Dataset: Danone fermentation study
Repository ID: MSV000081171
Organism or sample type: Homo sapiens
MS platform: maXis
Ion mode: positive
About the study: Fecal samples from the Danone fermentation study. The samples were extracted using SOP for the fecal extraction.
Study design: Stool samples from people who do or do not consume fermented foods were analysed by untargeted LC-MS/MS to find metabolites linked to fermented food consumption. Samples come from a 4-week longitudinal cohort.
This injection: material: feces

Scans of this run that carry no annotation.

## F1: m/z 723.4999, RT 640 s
723.500 <251> / 721.866 <98> / 721.831 <119> / 721.500 <146> / 720.827 <115> / 720.628 <143> / 706.818 <87> / 706.484 <192> / 706.159 <174> / 686.428 <249> / 685.438 <999> / 267.181 <119> / 117.093 <112> / 87.044 <195>

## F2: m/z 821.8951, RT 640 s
821.885 <999> / 820.240 <280> / 819.914 <191> / 819.245 <57> / 818.607 <66> / 806.569 <71> / 787.038 <57> / 765.239 <68> / 597.928 <54> / 533.344 <56> / 226.956 <61> / 200.125 <88> / 99.083 <82> / 87.046 <193>

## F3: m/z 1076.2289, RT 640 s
1076.232 <999> / 1074.687 <70> / 1074.257 <79> / 1073.758 <105> / 1073.243 <173> / 1052.706 <123> / 1048.236 <230> / 1047.715 <234> / 1041.112 <75> / 739.310 <109> / 707.822 <77> / 117.093 <163> / 87.043 <109> / 81.032 <101>

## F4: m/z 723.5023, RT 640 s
723.502 <303> / 721.842 <131> / 721.631 <99> / 721.505 <223> / 720.638 <147> / 706.482 <183> / 706.158 <122> / 686.436 <283> / 685.436 <999> / 663.454 <127> / 284.272 <86> / 215.152 <84> / 117.090 <197> / 87.044 <253>

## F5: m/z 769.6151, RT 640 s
769.617 <999> / 765.541 <23> / 725.159 <59> / 706.827 <32> / 706.490 <55> / 706.155 <48> / 648.787 <22> / 641.514 <43> / 634.573 <24> / 283.262 <38> / 195.002 <23> / 175.131 <22> / 101.069 <35> / 99.080 <27>

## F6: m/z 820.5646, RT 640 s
820.570 <999> / 818.936 <284> / 818.190 <333> / 817.578 <370> / 817.075 <394> / 816.579 <542> / 806.881 <351> / 786.902 <271> / 706.841 <333> / 706.486 <370> / 573.884 <271> / 261.155 <382> / 203.127 <308> / 87.043 <567>

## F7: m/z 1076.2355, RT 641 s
1076.228 <999> / 1074.382 <57> / 1074.242 <171> / 1073.750 <208> / 1073.238 <71> / 1054.239 <53> / 1053.744 <74> / 1052.739 <50> / 1048.747 <97> / 1048.210 <93> / 1048.125 <72> / 1047.742 <126> / 958.652 <54> / 887.776 <55>

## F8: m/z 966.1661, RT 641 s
966.160 <999> / 964.187 <153> / 963.702 <204> / 963.181 <497> / 962.672 <138> / 962.176 <102> / 961.660 <196> / 942.647 <104> / 930.617 <99> / 922.606 <102> / 921.618 <119> / 706.491 <124> / 568.924 <136> / 157.127 <114>

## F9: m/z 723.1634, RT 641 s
723.166 <456> / 721.503 <269> / 720.631 <147> / 720.493 <222> / 719.493 <154> / 706.500 <144> / 706.157 <177> / 686.434 <322> / 685.435 <999> / 283.263 <228> / 229.141 <251> / 175.135 <244> / 87.043 <274> / 81.032 <149>

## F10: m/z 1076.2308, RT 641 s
1076.232 <999> / 1074.247 <73> / 1073.747 <108> / 1073.254 <75> / 1053.733 <98> / 1053.223 <45> / 1052.728 <39> / 1049.218 <45> / 1048.215 <48> / 1047.755 <66> / 882.960 <30> / 706.496 <52> / 447.291 <32> / 203.128 <84>

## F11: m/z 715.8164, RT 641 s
715.819 <999> / 714.154 <162> / 713.847 <140> / 713.786 <100> / 713.551 <114> / 713.495 <116> / 712.474 <236> / 712.140 <145> / 371.248 <142> / 283.267 <131> / 233.180 <138> / 157.123 <114> / 117.092 <118> / 87.043 <165>

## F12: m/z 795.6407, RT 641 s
795.637 <999> / 793.489 <416> / 792.547 <99> / 791.531 <63> / 758.025 <45> / 748.499 <58> / 747.511 <66> / 743.561 <47> / 726.165 <46> / 485.285 <46> / 456.292 <48> / 315.198 <52> / 309.279 <98> / 177.117 <45>

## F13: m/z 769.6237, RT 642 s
769.618 <999> / 767.718 <31> / 767.532 <50> / 767.152 <38> / 766.652 <32> / 766.496 <50> / 726.288 <30> / 710.466 <31> / 706.813 <35> / 702.612 <30> / 525.359 <34> / 503.320 <32> / 283.260 <36> / 101.071 <63>

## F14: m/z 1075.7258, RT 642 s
1075.727 <999> / 1074.208 <80> / 1073.750 <204> / 1073.250 <173> / 1053.225 <76> / 1048.214 <43> / 1047.730 <108> / 996.447 <48> / 355.250 <59> / 319.209 <44> / 302.211 <55> / 203.125 <101> / 87.043 <140> / 81.071 <46>

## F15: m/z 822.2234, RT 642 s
822.224 <999> / 820.570 <741> / 820.235 <413> / 819.895 <296> / 818.253 <114> / 802.559 <116> / 785.521 <101> / 707.496 <174> / 706.482 <170> / 626.412 <133> / 334.883 <135> / 200.125 <155> / 101.070 <155> / 87.043 <236>

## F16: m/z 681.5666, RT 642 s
681.567 <623> / 679.464 <44> / 679.407 <70> / 678.414 <95> / 678.330 <38> / 664.437 <37> / 663.455 <128> / 563.368 <42> / 495.268 <74> / 367.144 <48> / 366.138 <394> / 365.136 <999> / 338.113 <90> / 337.102 <587>

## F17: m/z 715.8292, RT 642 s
715.820 <999> / 714.158 <86> / 712.147 <81> / 533.301 <72> / 525.349 <71> / 379.237 <76> / 283.264 <104> / 244.163 <83> / 200.120 <156> / 175.129 <81> / 157.118 <92> / 117.089 <101> / 99.082 <101> / 81.031 <164>

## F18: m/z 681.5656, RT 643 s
681.562 <639> / 679.546 <58> / 679.455 <67> / 679.414 <58> / 678.416 <121> / 663.468 <93> / 607.391 <57> / 551.327 <96> / 495.264 <66> / 439.200 <51> / 366.142 <258> / 365.135 <999> / 338.111 <107> / 337.103 <481>

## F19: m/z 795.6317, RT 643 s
795.631 <999> / 793.500 <668> / 793.274 <52> / 792.537 <106> / 792.028 <52> / 791.529 <52> / 747.485 <48> / 725.144 <55> / 706.463 <51> / 706.121 <56> / 531.417 <48> / 514.382 <65> / 309.273 <50> / 264.182 <73>

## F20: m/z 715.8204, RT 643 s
715.815 <999> / 714.161 <169> / 713.466 <234> / 712.977 <222> / 712.145 <250> / 711.811 <159> / 647.564 <209> / 525.369 <156> / 467.306 <172> / 283.265 <309> / 244.166 <268> / 157.124 <215> / 99.082 <222> / 87.047 <240>

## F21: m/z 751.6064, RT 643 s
751.608 <999> / 749.843 <136> / 749.497 <148> / 748.856 <92> / 748.517 <124> / 747.498 <72> / 726.161 <108> / 725.815 <75> / 725.474 <92> / 725.145 <77> / 707.160 <92> / 706.825 <67> / 706.483 <115> / 706.152 <134>

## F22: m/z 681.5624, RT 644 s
681.565 <601> / 679.555 <48> / 679.470 <34> / 678.409 <78> / 663.451 <56> / 607.396 <32> / 366.142 <196> / 365.137 <999> / 338.110 <132> / 337.103 <551> / 247.828 <32> / 233.175 <36>

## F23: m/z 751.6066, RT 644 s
751.607 <999> / 749.852 <164> / 749.555 <73> / 749.498 <184> / 749.039 <105> / 748.848 <66> / 748.506 <249> / 726.846 <68> / 726.159 <150> / 725.500 <177> / 725.157 <102> / 506.345 <68> / 366.135 <65> / 99.081 <70>

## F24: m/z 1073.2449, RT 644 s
1073.246 <999> / 1070.749 <256> / 1053.752 <271> / 1052.722 <302> / 1048.757 <143> / 1048.236 <215> / 988.667 <226> / 853.587 <215> / 765.499 <140> / 204.131 <238> / 203.130 <173> / 117.094 <158> / 87.044 <434> / 84.090 <140>

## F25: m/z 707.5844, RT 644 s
707.587 <801> / 705.796 <356> / 705.479 <504> / 705.169 <418> / 704.835 <702> / 704.498 <571> / 679.460 <386> / 505.340 <281> / 467.817 <320> / 467.314 <300> / 366.140 <299> / 365.135 <999> / 267.177 <293> / 117.090 <347>

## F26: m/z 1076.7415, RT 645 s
1076.744 <999> / 1074.750 <76> / 1074.254 <194> / 1073.753 <211> / 1073.247 <138> / 1053.233 <48> / 1048.727 <25> / 1048.244 <43> / 1047.725 <52> / 706.165 <37> / 359.208 <33> / 203.132 <29> / 186.129 <32> / 87.042 <29>

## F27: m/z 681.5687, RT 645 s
681.566 <626> / 679.471 <45> / 679.400 <34> / 678.421 <67> / 664.449 <35> / 663.453 <76> / 551.324 <54> / 367.142 <34> / 366.138 <263> / 365.136 <999> / 365.073 <39> / 338.109 <67> / 337.105 <384>

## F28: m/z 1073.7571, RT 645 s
1073.753 <969> / 1071.277 <321> / 1069.210 <234> / 1054.226 <479> / 1053.725 <526> / 1052.724 <263> / 1003.734 <304> / 990.193 <234> / 795.556 <351> / 679.458 <537> / 255.151 <234> / 203.130 <304> / 87.044 <999> / 81.033 <409>

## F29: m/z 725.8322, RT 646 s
725.829 <999> / 724.177 <103> / 723.837 <100> / 723.496 <127> / 723.167 <102> / 706.826 <39> / 706.478 <62> / 706.158 <47> / 686.440 <96> / 685.432 <202> / 203.129 <38> / 186.127 <35> / 117.093 <68> / 87.044 <64>

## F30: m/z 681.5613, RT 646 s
681.565 <993> / 679.521 <39> / 679.467 <100> / 679.414 <60> / 678.409 <160> / 664.454 <54> / 496.272 <38> / 495.264 <60> / 367.122 <38> / 366.136 <277> / 365.136 <999> / 338.110 <86> / 337.104 <507> / 327.081 <91>

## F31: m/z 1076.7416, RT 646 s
1076.737 <999> / 1074.753 <80> / 1074.266 <106> / 1073.755 <138> / 1073.254 <108> / 1053.712 <56> / 1053.217 <47> / 1052.712 <75> / 1048.736 <35> / 1048.248 <36> / 621.414 <35> / 563.384 <34> / 117.092 <41> / 87.042 <40>

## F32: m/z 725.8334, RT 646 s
725.833 <999> / 724.175 <92> / 723.838 <100> / 723.510 <80> / 723.164 <72> / 706.488 <29> / 706.148 <44> / 686.437 <58> / 685.434 <151> / 215.146 <32> / 186.125 <32> / 175.133 <37> / 117.090 <63> / 87.044 <57>

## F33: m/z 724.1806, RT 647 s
724.175 <384> / 721.652 <196> / 721.509 <314> / 706.160 <146> / 686.440 <269> / 685.436 <999> / 447.288 <155> / 283.269 <138> / 233.172 <170> / 229.140 <156> / 186.125 <138> / 175.133 <172> / 117.090 <254> / 87.044 <380>

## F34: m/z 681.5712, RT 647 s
681.564 <967> / 679.412 <66> / 678.407 <100> / 663.450 <70> / 367.139 <55> / 366.137 <280> / 365.137 <999> / 338.107 <88> / 337.106 <455>

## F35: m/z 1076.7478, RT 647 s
1076.741 <999> / 1074.753 <120> / 1074.276 <183> / 1073.763 <207> / 1073.236 <93> / 1053.735 <32> / 1053.682 <29> / 853.596 <49> / 679.460 <30> / 429.281 <32> / 302.187 <27> / 203.128 <58> / 99.079 <64> / 87.044 <92>

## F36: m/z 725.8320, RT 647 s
725.832 <999> / 724.183 <77> / 723.843 <125> / 723.503 <109> / 723.168 <71> / 706.819 <33> / 706.156 <36> / 686.451 <47> / 685.435 <172> / 467.304 <29> / 215.144 <26> / 117.090 <29> / 87.043 <43> / 81.031 <26>

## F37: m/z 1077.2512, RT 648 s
1077.251 <999> / 1075.733 <824> / 1075.254 <52> / 1074.769 <104> / 1074.272 <154> / 1073.752 <46> / 1073.245 <88> / 1053.229 <72> / 1047.189 <35> / 795.539 <44> / 621.417 <36> / 255.158 <47> / 99.080 <33> / 87.046 <84>

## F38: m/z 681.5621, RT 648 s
681.565 <999> / 679.477 <42> / 679.423 <73> / 678.407 <135> / 677.405 <31> / 664.468 <34> / 663.453 <49> / 551.337 <37> / 495.265 <35> / 366.138 <171> / 365.136 <932> / 338.109 <122> / 337.104 <445> / 233.174 <31>

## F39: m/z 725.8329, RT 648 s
725.832 <999> / 724.179 <112> / 723.843 <64> / 723.499 <85> / 723.163 <41> / 706.488 <32> / 686.443 <49> / 685.437 <96> / 679.459 <28> / 467.312 <31> / 325.219 <34> / 175.134 <30> / 117.090 <26> / 87.044 <28>

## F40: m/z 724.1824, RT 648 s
724.181 <959> / 686.443 <358> / 685.434 <999> / 679.458 <260> / 467.316 <211> / 447.293 <213> / 438.292 <338> / 389.247 <240> / 344.902 <201> / 267.179 <208> / 215.143 <220> / 186.123 <227> / 117.090 <385> / 87.045 <286>

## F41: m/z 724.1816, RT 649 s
724.177 <917> / 685.435 <999> / 621.417 <201> / 409.270 <201> / 389.253 <224> / 325.218 <250> / 283.265 <188> / 244.167 <213> / 233.173 <288> / 175.133 <254> / 117.090 <326> / 99.080 <277> / 87.045 <226> / 81.032 <199>

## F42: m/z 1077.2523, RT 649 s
1077.251 <999> / 1075.727 <400> / 1075.630 <32> / 1075.277 <54> / 1074.760 <72> / 1074.271 <83> / 1073.748 <77> / 1073.248 <45> / 1052.727 <31> / 1048.218 <27> / 795.548 <28> / 621.412 <30> / 157.121 <29> / 99.082 <25>

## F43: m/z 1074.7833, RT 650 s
1074.784 <999> / 1073.244 <369> / 966.169 <165> / 854.589 <369> / 853.576 <210> / 795.578 <155> / 621.415 <258> / 389.260 <179> / 337.103 <203> / 203.124 <217> / 200.133 <155> / 175.122 <162> / 117.093 <317> / 87.045 <313>

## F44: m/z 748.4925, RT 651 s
748.499 <306> / 746.611 <107> / 745.831 <75> / 745.169 <387> / 744.815 <236> / 744.497 <134> / 726.834 <137> / 726.497 <497> / 726.169 <326> / 725.835 <999> / 725.499 <749> / 724.817 <98> / 309.279 <132> / 99.081 <91>

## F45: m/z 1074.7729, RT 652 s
1074.771 <999> / 1073.241 <448> / 1028.719 <254> / 970.679 <218> / 969.667 <579> / 911.639 <238> / 853.579 <262> / 795.548 <234> / 737.499 <381> / 725.845 <234> / 429.290 <234> / 233.175 <226> / 117.093 <234> / 87.044 <622>

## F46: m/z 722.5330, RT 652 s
718.509 <707> / 685.441 <954> / 679.458 <739> / 621.421 <760> / 505.339 <777> / 496.335 <716> / 467.310 <869> / 447.290 <999> / 438.283 <851> / 389.251 <697> / 344.902 <649> / 325.220 <673> / 175.134 <737> / 117.091 <973>

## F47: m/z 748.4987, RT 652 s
746.642 <96> / 746.570 <90> / 745.851 <130> / 745.529 <175> / 745.171 <162> / 744.841 <320> / 727.148 <109> / 726.830 <132> / 726.501 <379> / 726.435 <87> / 726.166 <827> / 725.831 <999> / 725.502 <789> / 309.278 <149>

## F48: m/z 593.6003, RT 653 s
593.602 <849> / 591.437 <31> / 591.383 <35> / 591.079 <38> / 590.445 <44> / 590.358 <34> / 338.344 <41> / 327.335 <182> / 327.306 <35> / 312.317 <69> / 311.316 <211> / 310.310 <999> / 309.325 <163>

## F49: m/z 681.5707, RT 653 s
681.563 <999> / 679.458 <39> / 679.429 <31> / 678.402 <45> / 663.445 <37> / 615.590 <58> / 367.146 <35> / 366.139 <220> / 365.137 <938> / 338.109 <98> / 337.104 <558>

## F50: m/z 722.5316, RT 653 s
685.436 <923> / 679.460 <856> / 621.425 <609> / 505.340 <742> / 496.332 <719> / 467.311 <999> / 447.299 <557> / 438.794 <539> / 389.250 <877> / 325.220 <774> / 186.125 <554> / 175.131 <603> / 157.121 <506> / 117.090 <959>

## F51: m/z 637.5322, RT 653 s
637.540 <999> / 614.159 <31> / 611.851 <31> / 466.957 <27> / 371.201 <22> / 345.127 <23> / 337.106 <68> / 337.037 <22> / 325.190 <22> / 311.302 <61> / 283.260 <73> / 200.122 <54> / 147.051 <24> / 87.044 <26>

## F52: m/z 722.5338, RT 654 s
685.432 <894> / 679.459 <965> / 621.418 <788> / 525.354 <645> / 496.331 <779> / 467.310 <862> / 447.294 <650> / 438.284 <999> / 409.262 <665> / 389.251 <896> / 380.243 <683> / 344.902 <766> / 305.872 <869> / 117.091 <836>

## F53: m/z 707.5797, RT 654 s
707.581 <999> / 705.805 <88> / 705.475 <79> / 705.172 <66> / 704.964 <95> / 704.472 <64> / 467.309 <61> / 367.143 <52> / 366.129 <61> / 365.135 <426> / 257.165 <42> / 255.157 <45> / 101.069 <42> / 87.046 <66>

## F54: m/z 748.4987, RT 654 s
746.842 <62> / 746.169 <55> / 745.845 <66> / 745.175 <180> / 744.833 <237> / 744.505 <116> / 732.225 <81> / 726.842 <69> / 726.495 <175> / 726.176 <517> / 725.833 <999> / 725.500 <713> / 615.578 <70> / 309.280 <65>

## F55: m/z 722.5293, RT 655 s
718.173 <611> / 679.468 <645> / 563.383 <686> / 505.335 <928> / 496.331 <882> / 467.309 <813> / 447.290 <823> / 438.289 <783> / 409.265 <749> / 389.253 <769> / 325.220 <714> / 305.873 <801> / 215.146 <588> / 117.091 <999>

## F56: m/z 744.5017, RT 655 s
744.494 <999> / 742.843 <185> / 742.508 <102> / 741.573 <79> / 741.513 <121> / 726.833 <80> / 726.514 <231> / 726.163 <477> / 725.833 <808> / 725.493 <699> / 389.247 <82> / 233.173 <95> / 117.092 <95> / 87.044 <152>

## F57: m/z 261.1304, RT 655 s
261.128 <999> / 259.146 <29> / 231.271 <65> / 174.002 <40> / 123.054 <34> / 90.977 <134>

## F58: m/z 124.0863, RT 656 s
124.087 <999> / 83.061 <11>

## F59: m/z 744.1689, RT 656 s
744.168 <999> / 742.512 <75> / 741.503 <101> / 740.826 <67> / 740.586 <96> / 740.526 <64> / 726.517 <67> / 726.165 <200> / 725.829 <817> / 725.497 <477> / 327.222 <66> / 200.114 <63> / 87.044 <107> / 81.030 <84>

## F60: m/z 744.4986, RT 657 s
744.502 <999> / 742.855 <357> / 742.517 <209> / 741.645 <59> / 741.490 <72> / 726.831 <88> / 726.500 <178> / 726.165 <350> / 725.837 <650> / 725.499 <395> / 309.283 <70> / 177.114 <46> / 175.126 <44> / 117.092 <79>
